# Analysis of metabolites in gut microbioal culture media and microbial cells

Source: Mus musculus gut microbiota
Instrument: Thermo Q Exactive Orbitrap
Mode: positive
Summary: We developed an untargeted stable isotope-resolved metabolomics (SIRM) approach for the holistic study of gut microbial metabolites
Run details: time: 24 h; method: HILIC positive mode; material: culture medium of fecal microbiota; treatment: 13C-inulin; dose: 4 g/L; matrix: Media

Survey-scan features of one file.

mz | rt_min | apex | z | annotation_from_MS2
227.0811 | 4.07 | 1.4e7 | 1 |
237.1230 | 4.07 | 8.2e6 | 1 |
301.1289 | 4.09 | 2.3e7 | 1 |
72.0815 | 4.09 | 1.1e7 | 1 |
215.1387 | 4.09 | 1.1e7 | 1 | C10H19N2O3+
217.0097 | 4.09 | 8.4e6 | 1 |
228.1703 | 4.09 | 8.2e6 | 1 |
212.0948 | 4.09 | 7.0e6 | - |
209.1030 | 4.11 | 3.4e7 | 1 | C9H13N4O2+
86.0969 | 4.16 | 3.7e7 | - |
150.0493 | 4.16 | 2.9e7 | 1 |
148.0425 | 4.16 | 2.1e7 | - |
179.0474 | 4.21 | 1.3e8 | - |
86.0970 | 4.21 | 3.8e7 | - |
178.0441 | 4.21 | 2.5e7 | - |
176.0374 | 4.21 | 1.4e7 | 1 |
183.0762 | 4.23 | 1.3e7 | 1 | C8H11N2O3+
200.1027 | 4.23 | 1.1e7 | 1 | C8H14N3O3+
146.0269 | 4.28 | 7.8e7 | 1 | C5H8NO2S+
229.1543 | 4.28 | 2.6e7 | 1 |
199.9866 | 4.28 | 1.9e7 | 1 |
190.1071 | 4.28 | 1.2e7 | 1 | C8H16NO4+
430.2390 | 4.28 | 1.1e7 | - |
158.0811 | 4.28 | 9.4e6 | 1 |
151.9833 | 4.28 | 8.2e6 | - |
175.1076 | 4.28 | 7.8e6 | 1 | C7H15N2O3+
219.1336 | 4.30 | 1.7e7 | 1 | C9H19N2O4+
129.0561 | 4.30 | 8.8e6 | - |
226.1181 | 4.30 | 7.3e6 | 1 | C10H16N3O3+
119.0897 | 4.35 | 8.2e6 | - |
141.0657 | 4.38 | 1.1e7 | - | C6H9N2O2+
139.0717 | 4.40 | 1.6e7 | - |
255.0737 | 4.40 | 7.3e6 | - |
181.0630 | 4.40 | 7.1e6 | - |
209.1030 | 4.42 | 8.6e7 | 1 | C9H13N4O2+
86.0970 | 4.42 | 4.0e7 | - |
178.0530 | 4.42 | 9.5e6 | - |
136.0617 | 4.47 | 7.5e7 | - |
137.0650 | 4.47 | 4.1e7 | - |
86.0969 | 4.47 | 3.8e7 | - |
139.0717 | 4.47 | 3.1e7 | - |
138.0683 | 4.47 | 3.1e7 | - |
140.0750 | 4.47 | 1.0e7 | - |
118.0864 | 4.52 | 1.6e8 | 1 | C5H12NO2+
180.0597 | 4.54 | 1.4e7 | - |
141.0656 | 4.54 | 1.1e7 | - | C6H9N2O2+
229.0967 | 4.57 | 7.5e7 | 1 | C13H13N2O2+
114.0664 | 4.59 | 2.0e7 | 1 |
165.0682 | 4.64 | 1.8e7 | - |
166.0721 | 4.66 | 4.8e7 | - |
167.0755 | 4.66 | 1.4e7 | - |
168.0788 | 4.66 | 9.0e6 | - |
169.0822 | 4.66 | 7.9e6 | - |
133.1052 | 4.73 | 2.0e7 | - |
141.0657 | 4.73 | 1.0e7 | - | C6H9N2O2+
239.1134 | 4.76 | 3.7e7 | 1 | C10H15N4O3+
231.1123 | 4.80 | 2.0e7 | 1 | C13H15N2O2+
135.0303 | 4.85 | 7.4e6 | - |
70.0659 | 4.87 | 1.4e7 | - |
126.0662 | 4.90 | 7.1e7 | 1 |
131.0829 | 4.90 | 1.1e7 | - |
120.0808 | 4.90 | 8.3e6 | - |
115.0868 | 4.92 | 3.8e8 | 1 | C5H11N2O+
70.0659 | 4.92 | 2.0e7 | 1 |
86.0969 | 4.95 | 4.6e7 | - |
141.0657 | 4.95 | 9.0e6 | - |
116.0901 | 4.97 | 2.2e7 | 1 |
86.0970 | 5.02 | 5.4e7 | - |
120.0808 | 5.02 | 2.4e7 | - |
227.1022 | 5.04 | 7.7e6 | 1 |
220.1176 | 5.07 | 4.3e7 | 1 | pantothenic acid, C9H17NO5 [M+H]+
227.1410 | 5.07 | 3.1e7 | - |
195.0874 | 5.07 | 2.2e7 | 1 | C8H11N4O2+
226.1377 | 5.07 | 1.7e7 | - |
137.0456 | 5.07 | 7.7e6 | - |
223.1276 | 5.09 | 1.4e7 | - |
228.1444 | 5.09 | 1.4e7 | 1 |
225.1343 | 5.09 | 8.1e6 | - |
224.1311 | 5.09 | 7.3e6 | - |
134.0269 | 5.11 | 2.9e7 | - |
135.0302 | 5.11 | 8.9e6 | - |
179.0474 | 5.14 | 5.7e7 | 1 |
178.0441 | 5.14 | 1.1e7 | - |
191.0482 | 5.14 | 9.8e6 | - |
144.0654 | 5.14 | 8.5e6 | - |
176.0374 | 5.14 | 6.9e6 | - |
171.0762 | 5.16 | 4.8e7 | 1 |
168.0145 | 5.16 | 2.2e7 | 1 |
292.1311 | 5.16 | 1.4e7 | 1 |
159.0763 | 5.16 | 1.3e7 | 1 | C6H11N2O3+
150.9881 | 5.16 | 1.2e7 | - |
300.1757 | 5.16 | 1.1e7 | - |
215.1387 | 5.16 | 7.2e6 | - |
214.0642 | 5.18 | 1.3e7 | 1 |
212.1026 | 5.18 | 7.6e6 | 1 |
139.0523 | 5.18 | 7.3e6 | - |
141.0656 | 5.21 | 1.7e7 | 1 |
119.0897 | 5.21 | 1.5e7 | - |
231.1121 | 5.21 | 1.4e7 | 1 | C13H15N2O2+
166.0860 | 5.23 | 9.5e8 | 1 |
